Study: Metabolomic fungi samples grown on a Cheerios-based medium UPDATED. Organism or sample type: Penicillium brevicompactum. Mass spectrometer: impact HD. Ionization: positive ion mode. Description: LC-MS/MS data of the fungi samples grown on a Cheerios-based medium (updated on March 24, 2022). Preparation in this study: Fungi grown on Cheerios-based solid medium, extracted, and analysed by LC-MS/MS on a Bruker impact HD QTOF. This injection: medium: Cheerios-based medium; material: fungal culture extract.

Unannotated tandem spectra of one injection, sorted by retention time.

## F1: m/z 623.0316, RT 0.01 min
331.952,11
393.972,18
415.974,12
455.988,20
475.997,16
477.989,32
540.007,81
541.009,11
558.016,27
623.032,100

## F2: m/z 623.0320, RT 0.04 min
393.971,13
413.979,12
415.973,12
455.988,16
475.995,14
477.991,35
540.006,84
541.008,11
558.018,30
623.033,100

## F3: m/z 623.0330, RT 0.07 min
331.957,9
393.970,18
413.976,14
415.970,11
455.988,18
475.995,19
477.989,27
540.005,84
558.017,25
623.032,100

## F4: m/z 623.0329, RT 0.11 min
331.954,10
393.971,17
413.978,11
455.987,16
475.994,18
477.990,33
540.008,78
541.010,11
558.017,24
623.032,100

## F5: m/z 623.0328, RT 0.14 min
331.954,9
393.971,14
413.977,12
415.974,11
455.989,13
475.994,15
477.989,32
540.007,90
558.017,27
623.032,100

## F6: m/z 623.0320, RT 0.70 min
393.972,15
413.979,8
415.973,10
455.988,12
475.993,19
477.988,24
540.006,78
541.010,10
558.016,24
623.031,100

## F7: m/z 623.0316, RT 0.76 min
393.973,14
413.976,9
415.973,14
455.987,17
475.994,22
477.989,34
540.006,84
541.009,10
558.016,27
623.032,100

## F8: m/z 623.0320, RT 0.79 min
331.956,13
393.970,19
413.978,13
415.973,13
455.988,16
475.992,22
477.991,42
540.007,94
558.017,33
623.032,100

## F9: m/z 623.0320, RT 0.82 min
331.953,11
393.974,18
413.978,12
415.973,16
455.985,13
475.993,18
477.991,33
540.008,93
558.020,31
623.033,100

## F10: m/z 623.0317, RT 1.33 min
331.954,9
393.971,18
413.978,13
415.973,9
455.986,14
475.993,13
477.991,32
540.005,80
558.017,21
623.032,100

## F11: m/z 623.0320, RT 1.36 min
331.953,11
393.969,17
415.972,11
455.990,17
475.993,16
477.990,37
540.008,73
541.011,12
558.019,24
623.033,100

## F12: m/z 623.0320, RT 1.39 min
393.972,20
413.979,12
415.973,10
455.987,12
475.992,21
477.989,36
540.005,89
541.008,9
558.016,31
623.031,100

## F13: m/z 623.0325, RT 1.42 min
393.972,20
413.977,11
415.972,16
455.989,23
475.996,17
477.991,33
540.007,92
541.009,12
558.016,30
623.032,100

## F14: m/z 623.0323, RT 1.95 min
331.955,11
393.973,21
413.978,10
455.987,16
475.994,13
477.991,32
540.006,95
541.010,11
558.019,29
623.031,100

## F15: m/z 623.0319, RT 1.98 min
351.961,8
393.972,16
413.976,9
415.974,11
455.990,16
475.995,19
477.989,29
540.006,72
558.016,23
623.031,100

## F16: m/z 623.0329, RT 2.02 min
393.971,16
413.975,12
415.973,9
455.986,19
475.995,22
477.993,31
540.007,85
541.009,12
558.018,27
623.032,100

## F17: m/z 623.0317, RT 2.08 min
331.956,9
393.971,14
413.974,9
415.974,11
455.987,19
475.996,21
477.990,30
540.007,85
558.016,33
623.031,100

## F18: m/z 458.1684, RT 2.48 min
97.067,13
125.060,100
127.076,12
153.056,93
171.066,43
199.005,13
248.027,12
266.036,18
277.099,13
458.170,52

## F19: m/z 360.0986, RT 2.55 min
125.060,31
127.078,14
153.055,44
154.057,7
171.066,25
181.989,7
183.034,8
193.048,100
200.000,8
218.011,6

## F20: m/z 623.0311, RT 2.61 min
393.971,15
413.980,13
415.975,10
455.986,13
475.993,16
477.990,25
540.007,73
541.006,10
558.016,24
623.034,100

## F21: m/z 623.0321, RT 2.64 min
393.969,15
413.974,9
415.972,10
455.987,14
475.994,14
477.991,26
540.005,76
541.006,9
558.014,28
623.032,100

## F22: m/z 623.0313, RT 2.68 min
393.970,12
413.975,10
415.976,13
455.987,12
475.994,21
477.988,30
540.005,75
541.011,10
558.017,29
623.031,100

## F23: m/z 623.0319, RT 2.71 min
351.960,8
393.972,14
413.977,10
455.987,18
475.995,18
477.990,37
540.006,84
541.007,8
558.020,25
623.032,100

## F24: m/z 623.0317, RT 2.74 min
331.953,10
393.971,15
413.978,11
415.973,8
455.988,15
475.990,19
477.990,25
540.006,78
558.016,25
623.030,100

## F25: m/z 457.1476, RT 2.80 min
207.067,17
211.097,4
227.057,10
229.050,14
233.080,100
234.083,9
236.062,9
247.059,91
248.063,13
251.091,7

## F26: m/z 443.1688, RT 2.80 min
153.054,6
207.066,21
211.098,6
221.081,9
221.116,6
225.077,6
233.081,100
234.084,12
237.076,6
251.092,11

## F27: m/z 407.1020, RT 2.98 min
82.043,2
97.066,12
121.030,5
125.061,90
126.065,6
153.056,100
154.060,11

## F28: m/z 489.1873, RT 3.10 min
125.060,11
144.083,10
243.115,15
269.095,12
289.107,15
293.128,11
301.119,24
319.134,17
331.133,10
489.185,100

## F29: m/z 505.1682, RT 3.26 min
125.060,46
153.056,20
205.050,13
209.083,20
275.052,17
289.077,14
301.034,12
343.117,100
344.118,22
505.162,18

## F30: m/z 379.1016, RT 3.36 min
125.059,10
132.045,100
150.056,12
153.057,5
163.073,5
177.090,9
191.071,5
206.081,11
224.096,5
247.063,5

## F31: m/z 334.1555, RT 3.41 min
109.065,7
119.090,8
123.080,7
130.066,100
131.069,12
149.061,8
151.073,7
155.035,7
207.066,11
273.115,15

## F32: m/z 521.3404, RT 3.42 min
105.035,11
125.060,13
130.065,76
131.068,16
153.057,12
198.129,100
199.135,11
223.095,13
286.120,9
420.135,14

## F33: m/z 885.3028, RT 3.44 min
216.064,17
261.074,3
263.090,3
279.084,5
370.090,5
422.122,18
423.126,4
454.148,100
455.152,24
456.154,4

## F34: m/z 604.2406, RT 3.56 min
332.091,10
459.131,44
460.136,12
504.153,100
505.156,36
506.160,8
556.221,12
558.200,7
573.222,40
574.226,15

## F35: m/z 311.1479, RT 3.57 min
132.045,100
133.048,84
134.051,7
150.056,16
151.059,12

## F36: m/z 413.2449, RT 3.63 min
130.066,100
131.069,11
198.129,20
199.132,3

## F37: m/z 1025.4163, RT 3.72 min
261.104,4
275.119,16
276.122,2
477.194,7
495.203,100
496.206,32
497.209,5

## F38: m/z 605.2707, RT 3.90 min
153.055,6
286.148,5
456.203,65
457.206,20
474.213,93
475.217,25
491.240,100
492.242,25
493.246,6
605.268,22

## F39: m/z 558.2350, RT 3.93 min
181.085,6
237.111,6
239.128,6
275.114,20
276.124,16
368.150,7
400.177,100
401.182,28
540.222,5
558.235,19

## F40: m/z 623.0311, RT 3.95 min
331.955,9
393.972,18
413.983,9
415.970,14
455.989,13
475.993,15
477.990,27
540.005,77
558.016,35
623.032,100

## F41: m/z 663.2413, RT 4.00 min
116.072,24
123.042,16
223.096,18
238.087,43
252.103,100
253.102,14
343.117,25
409.186,12
414.261,14
415.195,15

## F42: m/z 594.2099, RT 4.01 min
123.042,9
238.087,34
239.088,7
252.104,93
253.107,13
274.085,9
341.162,7
343.115,100
344.120,26
344.989,8

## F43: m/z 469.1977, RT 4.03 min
122.061,7
125.060,3
132.045,100
133.048,10
134.097,15
150.056,24
265.135,6
272.093,2
293.131,3
311.141,9

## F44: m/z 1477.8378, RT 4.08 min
147.066,14
253.194,17
431.318,7
579.317,16
663.378,12
721.414,57
722.420,22
739.425,100
740.428,41
741.426,9

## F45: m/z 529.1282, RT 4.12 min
123.042,31
137.058,26
153.067,67
205.050,29
209.080,22
237.111,19
243.065,23
261.058,32
289.051,32
321.080,100

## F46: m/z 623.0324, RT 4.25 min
359.152,13
393.971,22
413.979,13
415.975,13
455.989,16
475.992,13
477.990,21
540.006,77
558.015,27
623.031,100

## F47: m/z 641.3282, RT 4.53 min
116.071,20
193.048,45
232.071,94
233.075,11
294.280,9
401.122,9
402.130,85
403.133,33
485.268,8
641.330,100

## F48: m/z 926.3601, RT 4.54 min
221.082,15
275.119,100
276.122,26
294.281,14
437.195,18
477.190,10
495.206,39
496.206,11
908.357,10
909.352,9

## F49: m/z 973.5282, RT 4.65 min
183.066,14
225.165,16
243.175,42
367.227,12
377.213,11
395.223,29
409.239,19
427.250,100
428.251,26
487.269,21

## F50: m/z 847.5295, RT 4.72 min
111.117,4
125.133,3
198.077,6
406.260,100
407.264,26
408.266,5
424.270,58
425.274,16
426.275,3
446.252,3

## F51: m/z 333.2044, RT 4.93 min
95.087,9
97.064,8
98.074,7
119.085,13
125.059,9
137.101,8
203.111,7
275.122,10
277.139,11
333.205,100

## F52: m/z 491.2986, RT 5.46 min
123.043,5
123.081,6
193.048,100
194.053,10
211.059,16
321.241,22
322.242,8
488.364,5
489.329,6
491.301,92

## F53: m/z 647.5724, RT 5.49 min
62.062,6
123.042,8
306.281,11
307.265,17
318.067,5
320.065,7
323.149,8
324.292,100
325.294,28
346.272,5

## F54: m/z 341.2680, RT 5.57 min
95.087,9
107.086,10
109.101,9
121.102,9
123.081,11
137.096,12
183.064,10
293.214,8
298.275,9
341.267,100

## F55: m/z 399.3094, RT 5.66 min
109.102,2
111.009,15
129.019,91
139.004,42
157.014,16
185.082,31
217.034,2
399.309,100

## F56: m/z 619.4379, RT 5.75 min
388.248,10
393.972,8
413.976,5
415.977,4
455.993,6
475.991,5
477.990,14
540.008,34
558.017,12
619.438,100

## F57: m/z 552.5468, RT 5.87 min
123.043,4
170.155,78
171.159,8
181.085,5
237.114,7
253.049,8
293.139,6
366.373,9
535.528,5
552.547,100

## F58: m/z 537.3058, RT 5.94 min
123.043,6
137.058,4
209.083,5
235.096,4
235.133,3
238.087,100
239.090,28
321.182,22
367.261,3
395.258,10

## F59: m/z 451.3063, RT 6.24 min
97.066,13
121.029,7
125.061,94
126.064,7
141.056,21
153.055,100
154.059,6
171.066,9
193.084,3
209.080,5

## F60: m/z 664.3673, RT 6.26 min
123.043,100
137.059,68
181.084,60
195.101,51
197.079,75
209.079,36
211.095,37
237.109,41
255.121,62
341.155,51

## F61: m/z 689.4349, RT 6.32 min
123.043,45
137.057,37
181.084,32
197.078,28
209.080,42
223.095,22
237.114,21
267.122,22
687.492,23
689.438,100

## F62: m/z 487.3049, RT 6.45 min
175.039,5
179.071,8
192.043,3
207.066,100
208.069,13
209.077,3
485.382,10

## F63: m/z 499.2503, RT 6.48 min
121.063,34
123.042,100
179.068,91
179.104,37
181.084,68
209.078,44
223.093,46
237.110,65
253.105,42
255.121,56

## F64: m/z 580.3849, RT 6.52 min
302.176,28
330.170,19
348.182,12
362.233,17
376.247,12
404.243,36
405.246,9
478.316,26
479.321,10
580.384,100

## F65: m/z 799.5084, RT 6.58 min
123.042,5
237.111,3
279.159,13
407.242,29
408.246,8
488.301,23
489.303,6
663.409,15
664.410,5
799.508,100

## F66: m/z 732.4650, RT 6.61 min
602.329,1
620.341,1
670.428,1
676.404,5
677.404,2
730.449,9
732.466,100

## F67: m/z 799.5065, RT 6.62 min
123.044,9
137.059,6
237.112,5
407.242,43
408.246,8
488.299,37
489.302,10
663.404,11
664.414,5
799.508,100

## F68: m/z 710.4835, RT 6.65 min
284.129,100
286.144,52
302.140,77
330.134,96
331.137,29
348.144,56
358.201,54
374.124,44
376.139,80
386.197,68

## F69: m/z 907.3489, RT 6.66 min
123.043,9
137.060,4
195.100,4
209.079,6
369.186,3
407.242,4
612.326,6
651.410,9
652.418,3
907.348,100

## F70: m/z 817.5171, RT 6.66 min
123.043,5
137.058,7
181.083,3
195.101,4
197.081,3
223.094,3
255.122,6
441.211,3
814.523,3
817.518,100

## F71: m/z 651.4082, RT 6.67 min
123.041,4
181.084,2
223.097,4
279.155,2
295.152,2
593.332,4
595.345,7
648.431,4
649.393,42
651.407,100

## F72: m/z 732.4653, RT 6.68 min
123.043,5
193.084,2
255.122,3
279.157,3
672.448,2
674.392,4
675.396,2
676.409,4
730.450,59
732.466,100

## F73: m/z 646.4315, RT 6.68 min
262.145,8
280.155,20
329.156,9
474.283,10
534.310,8
586.407,31
587.414,11
593.334,7
644.413,10
646.429,100

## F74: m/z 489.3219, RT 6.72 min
123.043,20
123.082,9
137.060,10
181.086,10
195.102,10
207.066,70
209.080,20
255.122,12
487.365,100
489.321,41

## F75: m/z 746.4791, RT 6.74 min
123.043,3
137.057,1
197.079,2
685.472,2
688.402,2
689.404,2
690.420,4
691.423,2
744.464,65
746.481,100

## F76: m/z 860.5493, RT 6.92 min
123.043,1
804.484,3
805.486,1
858.533,7
860.549,100

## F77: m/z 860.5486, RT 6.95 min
802.473,1
804.485,3
805.489,1
858.533,23
860.549,100

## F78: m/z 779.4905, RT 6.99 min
137.058,1
181.088,1
277.109,1
649.358,1
721.414,2
723.428,4
724.433,1
776.515,1
777.476,33
779.489,100

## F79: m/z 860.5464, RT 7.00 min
123.041,3
415.178,13
416.177,3
471.238,10
472.241,3
527.300,11
528.303,3
804.495,2
858.531,18
860.547,100

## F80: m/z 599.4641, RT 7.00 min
123.042,17
181.086,16
195.101,13
295.154,14
316.229,49
317.228,23
319.225,17
581.454,21
597.451,27
599.465,100

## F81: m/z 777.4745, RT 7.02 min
123.043,1
197.081,1
279.157,2
714.494,2
721.413,7
722.419,2
723.428,4
774.511,7
775.515,5
777.475,100

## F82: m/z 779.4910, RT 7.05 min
123.043,2
209.080,1
255.124,1
295.117,2
329.159,1
649.356,2
723.425,4
724.431,2
777.475,12
779.490,100

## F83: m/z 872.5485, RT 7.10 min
123.042,5
137.058,4
209.080,3
255.125,4
295.154,4
390.194,5
605.413,4
812.526,4
813.541,6
872.548,100

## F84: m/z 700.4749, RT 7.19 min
123.043,8
137.059,5
209.079,5
274.148,5
320.150,9
528.329,7
588.353,7
640.455,15
641.459,7
700.475,100

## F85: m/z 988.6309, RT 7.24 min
123.044,1
137.059,1
195.100,1
197.077,1
311.149,1
413.179,1
932.571,1
933.574,1
986.616,9
988.630,100

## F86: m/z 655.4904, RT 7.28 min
123.042,4
137.058,3
181.085,4
197.079,3
209.078,3
237.110,4
255.123,3
319.226,5
375.254,5
655.492,100

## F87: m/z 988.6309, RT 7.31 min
137.057,2
179.070,2
181.084,4
195.103,3
209.077,2
311.146,2
932.561,2
986.526,2
986.617,33
988.631,100

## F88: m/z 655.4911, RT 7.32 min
123.044,15
137.058,12
181.085,10
195.100,10
209.079,11
237.112,11
255.121,11
295.152,7
653.490,27
655.491,100

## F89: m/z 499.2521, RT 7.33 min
123.042,100
137.058,49
179.070,32
181.085,81
195.100,36
197.080,35
237.110,62
251.126,39
253.106,33
255.123,38

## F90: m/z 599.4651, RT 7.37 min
123.042,4
181.085,5
209.079,4
223.096,4
319.225,4
321.242,17
322.247,4
329.159,4
597.450,8
599.465,100

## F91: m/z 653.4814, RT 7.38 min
123.044,10
137.060,9
209.079,11
237.113,6
253.105,6
295.154,8
311.147,7
317.207,13
329.161,10
653.485,100

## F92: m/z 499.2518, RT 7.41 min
123.043,100
181.084,76
183.062,31
193.084,34
195.100,59
197.081,38
209.081,31
237.110,55
251.127,31
255.121,49

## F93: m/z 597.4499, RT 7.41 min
123.043,21
137.058,9
181.084,10
221.117,9
237.110,17
295.154,12
317.211,79
318.214,16
321.243,12
597.449,100

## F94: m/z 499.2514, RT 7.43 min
123.042,100
137.057,80
181.085,82
195.101,57
197.080,45
209.080,56
237.111,58
253.143,36
255.124,67
267.124,42

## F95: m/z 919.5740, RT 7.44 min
123.042,1
255.120,1
341.158,1
601.486,1
863.516,2
864.513,1
919.574,100

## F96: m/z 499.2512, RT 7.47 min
123.042,100
181.085,53
193.086,46
195.100,48
209.081,32
237.111,57
255.119,30
295.153,56
497.418,34
499.253,38

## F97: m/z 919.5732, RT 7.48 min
123.042,1
137.058,1
341.158,1
407.243,1
601.479,1
863.512,2
864.513,1
916.613,2
917.608,1
919.574,100

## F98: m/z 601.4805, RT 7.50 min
123.042,22
137.057,12
181.085,14
295.154,12
319.224,32
321.240,15
329.157,21
598.480,19
599.471,57
601.479,100

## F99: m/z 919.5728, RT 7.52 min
123.041,1
137.059,1
266.148,1
789.450,1
863.512,3
864.508,1
915.589,1
916.608,2
917.615,2
919.573,100

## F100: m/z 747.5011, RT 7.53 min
123.043,3
137.058,4
181.084,4
195.100,3
255.121,4
329.157,3
688.510,3
691.438,3
745.489,12
747.500,100

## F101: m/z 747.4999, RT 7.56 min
123.042,5
137.058,4
181.085,4
195.099,3
197.078,3
255.119,4
385.186,4
387.201,4
745.485,9
747.500,100

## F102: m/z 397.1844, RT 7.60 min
123.044,48
137.058,39
193.087,36
207.101,32
209.078,100
237.107,31
251.125,31
267.120,54
395.209,32
397.190,53

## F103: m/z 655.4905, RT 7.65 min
123.042,9
137.058,6
181.085,8
183.063,5
209.079,6
237.109,6
319.226,10
329.159,5
375.252,16
655.492,100

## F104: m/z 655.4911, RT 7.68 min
123.042,11
137.060,7
181.085,7
195.100,6
209.078,7
295.152,7
319.224,10
329.159,7
375.253,20
655.491,100

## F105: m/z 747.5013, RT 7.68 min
123.042,10
233.082,9
251.092,22
255.119,10
269.102,35
329.159,7
687.477,16
744.538,15
745.541,15
747.500,100

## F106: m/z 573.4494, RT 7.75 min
123.042,100
137.058,42
181.083,96
183.066,34
195.100,47
197.079,67
295.189,36
311.149,38
329.156,72
573.446,57

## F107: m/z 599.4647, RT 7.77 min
123.042,19
181.085,16
195.101,13
209.079,14
295.152,13
313.162,13
317.209,74
318.212,14
329.156,14
599.467,100

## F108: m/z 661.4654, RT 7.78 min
207.067,5
225.077,31
329.159,5
489.320,10
549.340,9
601.443,14
602.448,8
658.502,11
659.505,11
661.466,100

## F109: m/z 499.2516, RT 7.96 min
123.043,100
137.058,37
181.085,60
195.101,51
209.079,36
237.112,66
251.125,35
255.119,36
295.153,36
499.252,32

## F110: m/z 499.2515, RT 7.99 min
123.042,100
137.059,37
181.084,79
195.102,52
197.079,42
209.080,60
223.094,34
237.112,70
255.121,44
295.153,53

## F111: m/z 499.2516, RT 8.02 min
123.042,100
179.069,39
181.084,73
195.100,49
209.079,42
223.094,49
237.111,59
253.142,43
255.122,45
295.150,47

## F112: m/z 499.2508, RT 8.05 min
123.042,100
137.059,40
179.068,39
181.086,79
193.084,42
197.077,35
223.095,46
237.110,69
251.126,35
255.123,60

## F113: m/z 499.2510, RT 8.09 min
123.042,100
137.058,57
179.068,66
181.084,74
195.099,77
197.080,50
209.081,50
237.111,84
251.127,48
255.118,59

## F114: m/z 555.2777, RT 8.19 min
123.043,100
137.059,52
177.090,40
181.083,81
193.085,47
195.100,59
209.081,50
237.112,46
267.121,38
295.152,41

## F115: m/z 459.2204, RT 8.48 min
123.043,45
137.057,37
181.085,23
183.061,16
195.102,13
197.080,30
255.119,41
269.137,18
329.158,14
457.349,100

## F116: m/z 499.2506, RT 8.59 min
123.042,100
137.057,62
179.070,40
181.083,61
195.101,42
209.080,48
235.129,40
237.110,63
253.143,39
255.122,40

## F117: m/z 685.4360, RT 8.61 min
685.436,100

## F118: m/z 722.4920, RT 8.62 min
495.266,11
496.269,3
551.330,12
552.334,4
607.392,11
608.395,4
663.455,8
664.460,3
685.436,100
686.439,21
